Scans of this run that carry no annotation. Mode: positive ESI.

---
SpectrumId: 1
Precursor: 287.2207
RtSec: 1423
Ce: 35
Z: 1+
mass_to_charge: [269.130, 246.142, 225.024, 252.145, 278.285, 254.938, 259.175, 257.065, 250.922, 199.192, 166.173, 240.850, 175.015, 110.985]
intensity: [1000, 129, 114, 77, 74, 70, 62, 61, 60, 55, 53, 53, 47, 45]

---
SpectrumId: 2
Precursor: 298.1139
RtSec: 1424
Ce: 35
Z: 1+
mass_to_charge: [166.110, 280.266]
intensity: [1000, 26]

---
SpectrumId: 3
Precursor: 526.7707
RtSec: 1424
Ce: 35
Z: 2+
mass_to_charge: [850.544, 851.508, 852.655, 802.781, 733.427, 377.497, 751.791, 202.954, 600.407, 426.487, 518.562, 454.767, 415.925, 786.750]
intensity: [1000, 790, 461, 145, 129, 129, 101, 97, 87, 76, 74, 68, 64, 63]

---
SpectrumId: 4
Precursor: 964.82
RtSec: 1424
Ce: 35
mass_to_charge: [308.228, 713.483]
intensity: [1000, 290]

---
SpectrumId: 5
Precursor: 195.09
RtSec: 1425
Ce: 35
mass_to_charge: [138.012, 153.969, 177.079, 133.072, 151.048, 166.894, 107.093, 153.068, 109.885, 81.014]
intensity: [1000, 119, 62, 61, 47, 46, 45, 32, 21, 21]

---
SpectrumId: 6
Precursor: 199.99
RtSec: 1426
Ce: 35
mass_to_charge: [158.945, 181.983, 68.992]
intensity: [1000, 27, 12]

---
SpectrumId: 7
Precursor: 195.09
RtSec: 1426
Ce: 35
mass_to_charge: [137.990, 177.111, 153.970, 88.890, 151.116, 163.035, 132.971, 148.957, 139.003]
intensity: [1000, 102, 78, 32, 29, 27, 18, 15, 14]

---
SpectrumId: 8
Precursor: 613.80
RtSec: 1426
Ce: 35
mass_to_charge: [576.912, 570.335, 377.193, 426.140, 567.416, 415.060, 431.919, 589.995, 602.123, 388.407, 578.280]
intensity: [1000, 950, 267, 242, 223, 195, 184, 176, 175, 120, 65]

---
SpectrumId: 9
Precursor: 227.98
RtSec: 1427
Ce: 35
mass_to_charge: [186.957, 182.034, 210.146, 191.171, 141.154]
intensity: [1000, 234, 56, 17, 15]

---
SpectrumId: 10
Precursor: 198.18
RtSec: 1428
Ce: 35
mass_to_charge: [170.090, 82.921, 156.917, 180.144, 162.963, 120.891, 94.890, 96.884, 127.970, 106.921, 123.922, 69.052, 86.061, 181.095]
intensity: [1000, 761, 445, 404, 396, 381, 367, 330, 317, 291, 201, 198, 152, 150]

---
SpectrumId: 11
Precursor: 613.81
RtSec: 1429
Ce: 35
mass_to_charge: [577.336, 517.280, 515.104, 600.543, 396.019, 594.781, 541.788, 564.219, 161.915]
intensity: [1000, 372, 306, 257, 241, 224, 200, 167, 136]

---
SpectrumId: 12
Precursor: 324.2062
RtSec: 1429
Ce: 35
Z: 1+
mass_to_charge: [269.286, 288.882, 270.910, 253.048, 162.845, 211.961, 307.284, 145.126, 192.804, 228.921]
intensity: [1000, 188, 83, 68, 66, 41, 27, 15, 13, 12]

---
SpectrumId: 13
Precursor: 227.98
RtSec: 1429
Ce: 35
mass_to_charge: [186.897, 182.118, 210.202, 154.902, 83.972, 211.143, 149.108, 145.187, 126.041, 191.976]
intensity: [1000, 271, 76, 26, 23, 16, 15, 13, 11, 11]

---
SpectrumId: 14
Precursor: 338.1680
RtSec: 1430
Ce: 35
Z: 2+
mass_to_charge: [528.374, 329.209, 148.104, 320.196, 529.353, 399.290, 277.433, 447.065, 120.088, 307.315, 372.162]
intensity: [1000, 359, 162, 100, 91, 78, 54, 27, 20, 14, 10]

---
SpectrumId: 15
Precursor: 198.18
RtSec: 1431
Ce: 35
mass_to_charge: [170.068, 97.013, 180.024, 80.949, 121.023, 162.998, 156.917, 100.035, 95.090, 125.051, 93.054, 107.027, 180.873, 155.921]
intensity: [1000, 583, 470, 437, 369, 310, 289, 265, 227, 183, 176, 147, 136, 116]

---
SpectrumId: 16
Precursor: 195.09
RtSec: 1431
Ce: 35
mass_to_charge: [137.948, 177.019, 153.851, 132.980, 109.997, 136.847, 125.081, 148.929]
intensity: [1000, 211, 131, 108, 19, 15, 14, 12]

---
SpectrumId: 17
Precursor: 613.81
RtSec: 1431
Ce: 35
mass_to_charge: [362.167, 576.799, 357.865, 455.150, 586.780]
intensity: [1000, 910, 361, 201, 102]

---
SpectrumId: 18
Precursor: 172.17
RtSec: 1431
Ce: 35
mass_to_charge: [130.865, 150.885, 154.180, 152.016, 116.142, 112.890]
intensity: [1000, 326, 186, 99, 66, 48]

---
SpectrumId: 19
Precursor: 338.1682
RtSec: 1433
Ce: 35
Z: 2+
mass_to_charge: [528.418, 148.099, 329.170, 320.254, 399.400, 259.183, 277.204, 529.380, 130.055, 286.169, 326.180, 310.277]
intensity: [1000, 251, 237, 51, 44, 33, 24, 19, 13, 11, 11, 10]

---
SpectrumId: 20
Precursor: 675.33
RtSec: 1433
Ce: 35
mass_to_charge: [658.395, 546.465, 528.424, 511.364, 529.353, 500.352, 639.518, 659.468, 399.405, 269.059, 286.125, 371.257, 400.286, 483.381]
intensity: [1000, 297, 290, 222, 81, 64, 54, 49, 49, 47, 47, 43, 40, 34]

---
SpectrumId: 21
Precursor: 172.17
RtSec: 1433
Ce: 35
mass_to_charge: [130.858, 154.130, 129.669, 151.436]
intensity: [1000, 448, 62, 59]

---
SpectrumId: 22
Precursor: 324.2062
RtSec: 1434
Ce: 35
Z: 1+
mass_to_charge: [269.216, 288.827, 268.169, 258.821, 271.064, 306.847, 162.820, 213.198, 253.133, 240.972, 126.857, 212.002, 145.061]
intensity: [1000, 357, 281, 96, 88, 85, 53, 28, 23, 14, 13, 13, 11]

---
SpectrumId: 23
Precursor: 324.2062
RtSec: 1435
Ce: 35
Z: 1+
mass_to_charge: [268.214, 212.077]
intensity: [1000, 38]

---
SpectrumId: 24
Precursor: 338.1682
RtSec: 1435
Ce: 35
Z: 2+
mass_to_charge: [528.370, 147.991, 329.142, 399.392, 529.342, 320.192, 277.054, 129.990, 259.147, 390.380, 264.590]
intensity: [1000, 185, 136, 90, 37, 30, 29, 26, 24, 14, 11]

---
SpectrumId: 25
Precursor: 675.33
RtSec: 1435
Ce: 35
mass_to_charge: [658.412, 528.380, 546.413, 511.516, 529.402, 657.544, 399.310, 483.228, 659.591, 500.611, 269.273, 381.952, 510.798, 493.421]
intensity: [1000, 474, 433, 215, 171, 127, 125, 102, 97, 51, 47, 47, 39, 37]

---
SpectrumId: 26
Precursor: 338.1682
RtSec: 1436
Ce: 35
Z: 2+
mass_to_charge: [528.383, 529.486, 329.544, 147.965, 399.307, 148.901, 130.049, 286.040, 320.479, 321.242, 381.248, 101.751, 277.213, 250.775]
intensity: [1000, 690, 357, 245, 86, 43, 34, 23, 22, 21, 21, 21, 20, 19]

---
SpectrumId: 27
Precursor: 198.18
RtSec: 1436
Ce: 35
mass_to_charge: [156.944, 180.176, 162.920, 97.135, 170.000, 82.984, 71.093, 92.866, 181.139, 95.879, 152.194, 90.942, 110.935, 85.924]
intensity: [1000, 493, 440, 435, 415, 259, 155, 140, 138, 108, 106, 92, 82, 74]

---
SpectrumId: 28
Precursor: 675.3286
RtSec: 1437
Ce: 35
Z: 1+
mass_to_charge: [658.416, 528.393, 657.614, 546.397, 529.378, 511.341, 269.199, 399.354, 500.446, 640.315, 286.343, 659.256, 495.296, 645.451]
intensity: [1000, 492, 348, 321, 232, 146, 66, 57, 56, 55, 44, 38, 30, 27]

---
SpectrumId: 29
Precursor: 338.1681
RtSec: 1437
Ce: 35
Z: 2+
mass_to_charge: [528.373, 529.416, 148.043, 329.189, 329.841, 399.369, 130.010, 320.297, 276.995, 400.409, 149.027, 321.135, 265.150, 286.316]
intensity: [1000, 487, 259, 223, 150, 104, 56, 56, 44, 31, 25, 17, 17, 15]

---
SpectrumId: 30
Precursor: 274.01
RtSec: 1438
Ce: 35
mass_to_charge: [256.214, 232.799, 261.973, 229.978, 258.312]
intensity: [1000, 342, 289, 242, 158]

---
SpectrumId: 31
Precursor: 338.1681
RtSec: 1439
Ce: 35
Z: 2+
mass_to_charge: [528.353, 529.372, 329.385, 147.987, 399.226, 320.337, 130.012, 400.296, 149.020, 277.325, 259.081, 286.302, 330.289, 278.205]
intensity: [1000, 440, 356, 218, 95, 75, 45, 40, 28, 28, 21, 21, 20, 16]

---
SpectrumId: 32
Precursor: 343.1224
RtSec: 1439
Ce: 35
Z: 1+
mass_to_charge: [324.785, 325.820, 285.174, 289.984, 180.226, 240.841, 289.349]
intensity: [1000, 121, 68, 58, 46, 40, 37]

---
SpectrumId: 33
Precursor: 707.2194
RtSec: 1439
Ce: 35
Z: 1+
mass_to_charge: [365.276, 587.304, 683.656, 664.909, 299.271]
intensity: [1000, 57, 43, 41, 28]

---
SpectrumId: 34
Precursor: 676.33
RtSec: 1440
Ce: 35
mass_to_charge: [659.539, 658.577, 546.450, 528.315, 529.420, 530.506, 547.723, 500.343, 486.305, 511.456, 399.415, 630.785, 287.170, 400.245]
intensity: [1000, 939, 560, 440, 394, 187, 147, 100, 82, 82, 73, 63, 27, 25]

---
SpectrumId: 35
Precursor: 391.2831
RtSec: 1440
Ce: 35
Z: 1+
mass_to_charge: [280.007, 149.024, 167.131, 383.326, 149.924, 279.030, 374.073, 369.456, 336.368, 373.460, 351.011, 261.082, 346.073, 386.846]
intensity: [1000, 945, 379, 375, 290, 246, 196, 164, 151, 103, 87, 61, 56, 55]

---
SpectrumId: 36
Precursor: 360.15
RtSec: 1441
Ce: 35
mass_to_charge: [342.881, 341.999, 339.353, 259.905, 311.255, 273.859, 290.722, 323.885, 328.680, 325.201]
intensity: [1000, 231, 110, 98, 79, 71, 66, 38, 37, 31]

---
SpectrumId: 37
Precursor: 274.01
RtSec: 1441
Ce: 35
mass_to_charge: [233.049, 256.118, 214.964, 149.026, 257.307, 166.837, 231.887]
intensity: [1000, 294, 241, 220, 177, 165, 98]

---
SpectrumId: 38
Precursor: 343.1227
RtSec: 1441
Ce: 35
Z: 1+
mass_to_charge: [324.891, 259.002, 283.909, 145.902, 230.023, 271.253, 203.032, 326.098, 214.858, 188.777]
intensity: [1000, 114, 111, 92, 84, 79, 51, 50, 44, 30]

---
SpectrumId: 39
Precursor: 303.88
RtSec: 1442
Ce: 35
mass_to_charge: [262.919, 280.733, 218.876, 283.270, 286.202, 261.281, 158.164, 284.931, 239.233, 287.204]
intensity: [1000, 111, 64, 32, 24, 20, 16, 11, 10, 10]

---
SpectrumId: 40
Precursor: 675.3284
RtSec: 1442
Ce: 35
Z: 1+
mass_to_charge: [659.489, 658.608, 547.351, 508.974, 340.032, 546.345, 528.290, 470.512, 512.218, 286.178, 660.407, 530.133, 354.170, 529.440]
intensity: [1000, 786, 274, 185, 178, 175, 144, 143, 112, 84, 76, 53, 53, 38]

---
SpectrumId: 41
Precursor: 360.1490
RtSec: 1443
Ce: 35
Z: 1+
mass_to_charge: [342.887, 348.134, 338.870, 258.222, 325.038, 288.683, 226.099, 301.015]
intensity: [1000, 123, 90, 68, 62, 42, 27, 25]

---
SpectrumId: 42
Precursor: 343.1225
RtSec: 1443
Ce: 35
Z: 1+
mass_to_charge: [328.310, 324.672, 325.299, 181.102, 163.079, 306.193, 288.963, 246.921, 285.347, 312.057, 282.738, 190.935, 245.016, 303.197]
intensity: [1000, 729, 471, 463, 262, 214, 146, 127, 118, 104, 91, 63, 63, 63]

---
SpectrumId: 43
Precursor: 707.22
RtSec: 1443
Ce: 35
mass_to_charge: [680.009, 365.138, 646.965, 590.830]
intensity: [1000, 632, 451, 354]

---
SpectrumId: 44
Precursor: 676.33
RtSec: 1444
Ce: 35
mass_to_charge: [659.496, 658.450, 528.393, 546.361, 529.357, 470.415, 530.494, 364.821, 640.415, 382.347, 547.333, 657.446, 500.596, 286.191]
intensity: [1000, 619, 559, 370, 361, 258, 160, 128, 119, 118, 115, 114, 111, 105]

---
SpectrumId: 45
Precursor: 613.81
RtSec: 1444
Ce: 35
mass_to_charge: [578.194, 397.344, 175.629]
intensity: [1000, 654, 589]

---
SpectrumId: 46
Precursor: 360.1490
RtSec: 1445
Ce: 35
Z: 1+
mass_to_charge: [343.003, 201.054, 344.055, 324.818]
intensity: [1000, 207, 126, 68]

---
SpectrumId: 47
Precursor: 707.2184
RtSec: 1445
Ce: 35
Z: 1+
mass_to_charge: [365.316, 520.452, 689.186, 521.210, 556.232]
intensity: [1000, 115, 98, 96, 53]

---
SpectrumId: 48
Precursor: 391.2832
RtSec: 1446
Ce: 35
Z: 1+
mass_to_charge: [279.928, 148.883, 150.099, 279.136, 167.956, 259.757, 374.065, 374.998, 302.111, 356.137, 340.032, 376.309, 209.868]
intensity: [1000, 645, 642, 607, 495, 365, 273, 228, 214, 156, 128, 82, 59]

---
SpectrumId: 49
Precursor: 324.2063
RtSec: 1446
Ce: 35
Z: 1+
mass_to_charge: [269.263, 268.298, 288.810, 271.007, 258.822, 162.890, 307.011, 253.042, 212.267, 241.283, 213.082, 185.137, 174.959, 262.806]
intensity: [1000, 348, 295, 74, 73, 55, 45, 26, 23, 22, 20, 19, 18, 14]

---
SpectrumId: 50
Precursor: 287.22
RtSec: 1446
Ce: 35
mass_to_charge: [269.287, 277.805, 259.313, 244.164, 187.099, 136.985, 199.201, 245.788, 270.116, 250.846, 225.178, 278.691, 238.989, 243.003]
intensity: [1000, 808, 437, 410, 364, 361, 287, 263, 230, 219, 214, 212, 211, 171]

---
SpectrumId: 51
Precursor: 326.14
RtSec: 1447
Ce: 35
mass_to_charge: [194.113, 270.193, 269.245, 296.324, 215.016, 268.025, 232.826, 204.114, 289.931, 308.021, 271.846, 308.696, 228.875]
intensity: [1000, 107, 81, 56, 48, 41, 23, 22, 22, 19, 18, 13, 13]

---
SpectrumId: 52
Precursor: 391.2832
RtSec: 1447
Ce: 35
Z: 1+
mass_to_charge: [149.088, 279.913, 149.929, 359.691, 369.726, 279.073, 166.929, 374.953, 258.969]
intensity: [1000, 545, 243, 181, 171, 166, 125, 103, 26]

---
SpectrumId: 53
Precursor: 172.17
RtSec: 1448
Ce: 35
mass_to_charge: [130.895, 149.126, 125.481, 90.150, 111.391, 154.987]
intensity: [1000, 180, 140, 32, 32, 28]

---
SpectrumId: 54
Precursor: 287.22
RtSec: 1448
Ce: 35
mass_to_charge: [281.060, 241.219, 268.921, 270.206, 224.940, 121.020, 227.154, 231.195, 174.902, 242.965, 250.971, 163.185]
intensity: [1000, 529, 399, 310, 261, 228, 212, 193, 172, 155, 95, 70]

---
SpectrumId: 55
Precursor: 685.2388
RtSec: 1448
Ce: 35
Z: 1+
mass_to_charge: [566.644, 554.884, 471.498, 639.112, 624.889, 586.934, 430.280]
intensity: [1000, 877, 466, 238, 186, 97, 93]

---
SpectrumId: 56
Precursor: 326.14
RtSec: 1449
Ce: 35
mass_to_charge: [194.079, 270.331, 269.216, 233.091, 214.967, 307.828, 254.135]
intensity: [1000, 59, 31, 25, 17, 14, 13]

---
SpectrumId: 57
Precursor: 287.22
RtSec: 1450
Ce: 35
mass_to_charge: [268.959, 199.164, 191.122, 241.257, 270.303, 245.827, 221.003, 181.967, 121.018, 224.055, 187.077, 217.058, 211.204, 225.031]
intensity: [1000, 423, 312, 299, 284, 274, 197, 189, 171, 138, 134, 134, 123, 111]

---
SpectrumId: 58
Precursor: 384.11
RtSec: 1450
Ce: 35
mass_to_charge: [252.167, 234.280, 366.265, 325.046, 379.228, 348.199]
intensity: [1000, 15, 15, 15, 14, 11]

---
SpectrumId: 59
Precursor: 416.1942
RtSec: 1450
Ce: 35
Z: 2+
mass_to_charge: [488.423, 407.284, 326.114, 244.651, 484.492, 343.992, 410.294, 436.999, 391.274, 510.050, 213.961, 489.617, 392.401, 327.268]
intensity: [1000, 460, 244, 161, 120, 102, 100, 87, 68, 67, 61, 58, 37, 25]

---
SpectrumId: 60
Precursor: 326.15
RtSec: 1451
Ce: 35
mass_to_charge: [194.033, 270.251, 269.066, 314.765]
intensity: [1000, 98, 93, 26]

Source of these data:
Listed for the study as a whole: food metagenome, blank sample
MS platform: LTQ-FT (Thermo Fisher Scientific)
Sample: food: Liquid milk; organism: food metagenome
Project: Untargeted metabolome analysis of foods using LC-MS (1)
